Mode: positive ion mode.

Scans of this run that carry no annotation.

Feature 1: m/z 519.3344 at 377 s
85.0984[4]
89.0587[7]
133.0859[4]
221.1374[6]
365.3138[4]
516.1508[3]
516.3264[3]
516.8223[5]
517.3665[7]
519.3330[100]

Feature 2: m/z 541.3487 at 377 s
89.0588[9]
99.1120[3]
133.0847[5]
177.1119[5]
199.1220[3]
538.3385[5]
538.8298[3]
539.3340[3]
539.3721[5]
541.3452[100]

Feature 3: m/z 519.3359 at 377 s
89.0595[4]
133.0879[4]
177.1149[7]
221.1427[4]
265.1654[2]
271.2625[2]
516.3253[6]
516.8411[3]
517.3528[5]
519.3333[100]

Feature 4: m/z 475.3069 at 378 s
80.0557[4]
89.0571[9]
133.0872[9]
142.1063[3]
177.1133[3]
422.3801[3]
472.8050[4]
473.2975[6]
473.3455[7]
475.3042[100]

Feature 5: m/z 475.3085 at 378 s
85.1026[4]
89.0584[6]
102.0686[4]
133.0878[8]
166.0938[4]
472.3001[7]
472.7858[3]
473.2964[3]
473.3485[8]
475.3080[100]

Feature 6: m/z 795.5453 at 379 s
133.0829[2]
394.3152[2]
449.2226[2]
471.1732[2]
519.8347[2]
585.3752[2]
769.0189[2]
793.4628[2]
793.5424[5]
795.5463[100]

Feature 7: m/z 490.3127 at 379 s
89.0616[4]
99.1154[4]
133.0873[7]
155.1024[4]
177.1124[6]
479.3170[7]
487.3572[26]
487.8091[8]
488.3617[13]
490.3118[100]

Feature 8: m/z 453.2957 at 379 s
89.0586[11]
99.1152[5]
113.1298[5]
131.0725[5]
133.0875[8]
221.1377[7]
380.3474[4]
450.2911[4]
450.7908[9]
453.2925[100]

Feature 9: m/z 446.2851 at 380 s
80.0540[3]
89.0588[8]
133.0852[5]
177.1117[4]
199.1244[4]
443.2867[4]
443.3347[12]
443.7773[5]
444.3347[9]
446.2845[100]

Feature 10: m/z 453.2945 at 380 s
85.1046[6]
133.0866[13]
155.1001[6]
177.1122[10]
199.1254[5]
393.3135[5]
442.3007[5]
450.7820[7]
451.3074[6]
453.2932[100]

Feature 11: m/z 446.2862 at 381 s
89.0594[8]
133.0874[8]
166.0883[2]
425.2690[3]
443.2860[4]
443.3362[12]
443.7823[4]
444.2828[5]
444.3374[4]
446.2857[100]

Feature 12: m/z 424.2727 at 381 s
89.0544[4]
90.0644[2]
133.0865[4]
135.1192[4]
163.0312[2]
168.1152[3]
177.1115[5]
421.7671[7]
422.2723[4]
424.2745[100]

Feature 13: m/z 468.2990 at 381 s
89.0571[7]
133.0831[6]
166.0900[5]
188.1001[4]
373.2236[4]
465.2897[10]
465.4236[5]
465.7898[5]
466.2868[4]
468.2977[100]

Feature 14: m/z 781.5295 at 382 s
777.5772[1]
781.5294[100]

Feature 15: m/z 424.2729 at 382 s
87.0483[4]
89.0611[9]
90.0603[5]
166.0870[6]
177.1117[4]
243.1643[5]
267.1783[4]
421.7702[6]
422.2704[10]
424.2716[100]

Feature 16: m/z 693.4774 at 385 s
690.5214[1]
693.4766[100]

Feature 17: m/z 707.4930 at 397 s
704.5352[1]
707.4910[100]

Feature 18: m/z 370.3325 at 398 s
83.0829[10]
88.0747[20]
106.0869[100]
282.2827[6]
283.2639[12]
309.2820[20]
310.2876[8]
352.3281[8]
368.3340[10]
370.3335[83]

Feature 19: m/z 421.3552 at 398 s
89.0589[34]
133.0892[19]
151.0964[10]
177.1081[11]
183.2140[16]
239.1508[100]
240.1611[7]
241.1550[5]
393.2102[6]
419.3096[17]

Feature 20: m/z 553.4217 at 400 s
89.0585[94]
133.0865[71]
177.1112[42]
183.2125[17]
315.2885[14]
316.2931[15]
371.2292[100]
372.2356[15]
551.3573[13]
553.4284[70]

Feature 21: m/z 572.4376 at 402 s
388.2862[100]
388.7851[76]
389.2802[8]
390.7810[5]
397.2896[16]
407.2603[7]
553.4196[8]
570.3668[6]
570.4583[23]
572.4355[68]

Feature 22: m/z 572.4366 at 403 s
133.0839[7]
282.2673[5]
388.2859[100]
388.7853[44]
389.2853[16]
397.2888[16]
407.2528[5]
553.4316[12]
570.4526[14]
572.4326[57]

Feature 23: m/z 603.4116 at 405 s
89.0630[6]
236.1624[6]
270.3125[7]
407.2613[9]
419.2704[5]
453.1931[5]
511.1599[5]
600.4036[12]
601.6807[5]
603.4097[100]

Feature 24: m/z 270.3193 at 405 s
85.0983[9]
215.1202[6]
231.1515[11]
250.1556[4]
270.3184[100]

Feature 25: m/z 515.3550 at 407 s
125.0954[2]
130.0984[3]
185.1200[2]
246.1484[2]
287.1413[2]
493.1458[2]
495.3648[2]
503.7328[3]
512.4354[3]
515.3578[100]

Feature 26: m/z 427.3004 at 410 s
155.1063[2]
285.1958[2]
310.3119[6]
338.2672[3]
367.2133[2]
367.3290[4]
377.7184[3]
386.2303[2]
411.3663[4]
427.3041[100]

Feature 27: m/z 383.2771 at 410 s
102.0508[3]
143.0839[4]
154.1312[4]
206.0323[4]
257.1986[7]
294.0179[4]
303.1756[5]
323.1109[5]
381.3326[4]
383.2809[100]

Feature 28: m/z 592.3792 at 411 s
89.0637[10]
111.1138[12]
133.0915[14]
248.0879[10]
330.7424[10]
333.2033[10]
581.3875[10]
589.4241[50]
590.4453[30]
592.3763[100]

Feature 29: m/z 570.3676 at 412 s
95.0849[15]
109.0990[10]
155.1019[8]
184.0722[8]
236.1778[8]
357.2015[9]
540.0089[11]
559.8828[8]
567.3914[8]
570.3677[100]

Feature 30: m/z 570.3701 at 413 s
133.0829[12]
155.0380[9]
167.1421[12]
197.2310[10]
254.1424[8]
394.3297[9]
457.3298[9]
555.1806[11]
567.8674[14]
570.3719[100]

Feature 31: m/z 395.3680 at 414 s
81.0656[11]
85.1016[9]
107.0834[9]
133.1032[8]
137.1321[8]
145.1022[13]
147.1152[9]
227.1780[8]
255.2092[13]
395.3704[100]

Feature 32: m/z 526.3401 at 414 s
179.1216[6]
210.1077[6]
227.1131[7]
310.2905[6]
330.2319[9]
444.3273[7]
523.3287[9]
524.3555[7]
524.3834[7]
526.3406[100]

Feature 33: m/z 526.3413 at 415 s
155.0971[4]
168.1067[4]
210.1176[4]
221.1340[6]
246.1387[4]
310.3058[4]
465.3546[3]
515.3642[5]
523.8276[8]
526.3422[100]

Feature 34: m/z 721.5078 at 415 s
102.0918[4]
199.1020[8]
397.2767[5]
466.3245[4]
538.4857[5]
555.8856[4]
603.6501[4]
718.4108[7]
719.4758[8]
721.5107[100]

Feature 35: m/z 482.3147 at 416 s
89.0594[5]
133.0878[4]
178.1183[5]
188.1051[3]
199.1181[3]
397.3694[4]
471.8268[4]
479.3151[3]
479.8161[4]
482.3147[100]

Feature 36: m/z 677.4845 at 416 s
124.9987[5]
129.0485[5]
184.0769[6]
421.3468[20]
511.3615[6]
535.7380[7]
571.4569[8]
631.3833[7]
673.3766[5]
677.4792[100]

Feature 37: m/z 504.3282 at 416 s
89.0591[6]
133.0871[7]
177.1133[5]
221.1299[6]
286.1213[6]
288.1093[5]
486.1214[5]
501.3422[11]
502.3495[8]
504.3277[100]

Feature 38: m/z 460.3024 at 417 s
89.0635[3]
155.0987[2]
177.1094[3]
221.1339[1]
351.1927[1]
457.3543[1]
457.7921[7]
458.3176[2]
458.3606[2]
460.3010[100]

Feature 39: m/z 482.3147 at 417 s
89.0603[6]
133.0877[5]
153.0874[3]
177.1171[3]
181.9784[2]
210.1071[3]
270.1796[3]
471.8250[3]
480.3163[3]
482.3137[100]

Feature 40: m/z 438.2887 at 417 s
87.0464[3]
89.0591[6]
102.0666[3]
124.0800[4]
131.0028[3]
133.0863[3]
221.1319[3]
254.1407[3]
295.2133[4]
438.2858[100]

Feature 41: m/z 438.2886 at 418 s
89.0579[6]
133.0881[6]
155.0977[2]
197.2297[2]
199.1265[3]
232.1265[3]
435.3783[2]
435.7872[4]
436.3643[3]
438.2886[100]

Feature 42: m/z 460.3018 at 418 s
132.0444[3]
177.1150[5]
210.1170[4]
330.2409[5]
449.3052[4]
457.3148[5]
457.3459[3]
457.7966[4]
458.3464[4]
460.3005[100]

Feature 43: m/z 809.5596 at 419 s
805.6048[1]
807.5173[1]
809.5602[100]

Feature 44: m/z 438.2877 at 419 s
80.0528[8]
89.0553[5]
157.0992[6]
177.1156[7]
392.8130[5]
427.3095[5]
435.3488[10]
435.7676[5]
436.3260[6]
438.2880[100]

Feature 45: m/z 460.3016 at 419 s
89.0585[4]
145.0739[3]
196.1109[3]
221.1422[3]
239.1758[3]
273.1344[3]
426.3419[3]
457.3411[7]
458.3043[7]
460.3007[100]

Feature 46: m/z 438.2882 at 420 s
85.1006[6]
177.1253[7]
183.1147[5]
187.1531[8]
213.1562[5]
277.0938[6]
416.2070[5]
435.3544[19]
436.3425[10]
438.2902[100]

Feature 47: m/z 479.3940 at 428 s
83.0864[14]
85.0990[15]
89.0583[85]
133.0869[100]
177.1110[70]
197.2277[26]
283.1753[47]
285.2774[20]
329.3010[14]
479.3988[78]

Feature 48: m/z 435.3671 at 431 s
85.1017[16]
89.0583[75]
133.0867[100]
195.1273[17]
221.1449[25]
239.1496[95]
285.2808[39]
329.3099[15]
370.3134[17]
390.7772[15]

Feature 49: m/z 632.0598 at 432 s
166.0937[12]
176.1531[12]
221.1507[12]
227.1270[12]
333.1861[14]
366.2397[11]
459.9342[12]
486.6599[12]
629.4767[13]
632.0586[100]

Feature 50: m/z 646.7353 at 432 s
144.0790[10]
166.0871[14]
221.1115[10]
398.0182[10]
444.2998[10]
559.8250[10]
643.3940[12]
643.9962[39]
645.0075[15]
646.7284[100]

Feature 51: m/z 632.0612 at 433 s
123.0426[19]
232.1299[17]
331.1768[19]
425.2220[17]
526.3000[17]
579.0190[20]
615.4193[21]
628.4125[42]
630.4092[25]
632.0533[100]

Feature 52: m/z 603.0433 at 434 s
146.0947[10]
166.0938[8]
235.7885[5]
254.1406[5]
258.1450[5]
375.6938[5]
600.6988[7]
601.0492[14]
601.3795[9]
603.0425[100]

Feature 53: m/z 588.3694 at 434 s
89.0575[7]
133.0838[7]
192.0999[5]
276.1553[5]
291.0177[5]
366.2607[8]
584.8589[5]
586.0457[8]
586.7153[6]
588.3650[100]

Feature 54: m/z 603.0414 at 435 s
102.0687[9]
133.0850[5]
188.1016[8]
331.1829[7]
535.4374[6]
600.4263[6]
600.6998[6]
601.0452[19]
601.3892[10]
603.0441[100]

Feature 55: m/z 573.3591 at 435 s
89.0565[10]
133.0903[12]
144.0787[10]
166.0910[9]
232.1313[11]
254.1438[10]
322.2421[10]
571.4088[9]
571.6744[14]
573.3582[100]

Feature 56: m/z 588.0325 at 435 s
102.0691[7]
133.0865[12]
221.1194[6]
550.0076[6]
560.0128[6]
569.6658[6]
581.0518[6]
586.0457[12]
586.3872[11]
588.0287[100]

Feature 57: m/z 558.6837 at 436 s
85.1013[4]
89.0576[4]
133.0806[5]
166.0876[4]
177.1098[6]
210.1170[4]
221.1355[11]
309.1826[6]
556.6926[5]
558.6781[100]

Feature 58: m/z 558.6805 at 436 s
89.0607[4]
144.0771[5]
155.1000[3]
188.1044[5]
232.1294[4]
325.2244[3]
551.3523[4]
551.6816[3]
557.0281[4]
558.6802[100]

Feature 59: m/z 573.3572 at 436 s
81.0658[4]
89.0589[6]
133.0860[5]
166.0930[8]
167.0980[4]
207.0590[4]
492.2824[4]
541.1357[5]
571.6906[5]
573.3589[100]

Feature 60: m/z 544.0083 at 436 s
85.1028[4]
89.0592[5]
133.0876[6]
333.2260[4]
366.2718[5]
482.2745[4]
540.8672[4]
541.3658[10]
542.3441[5]
544.0043[100]
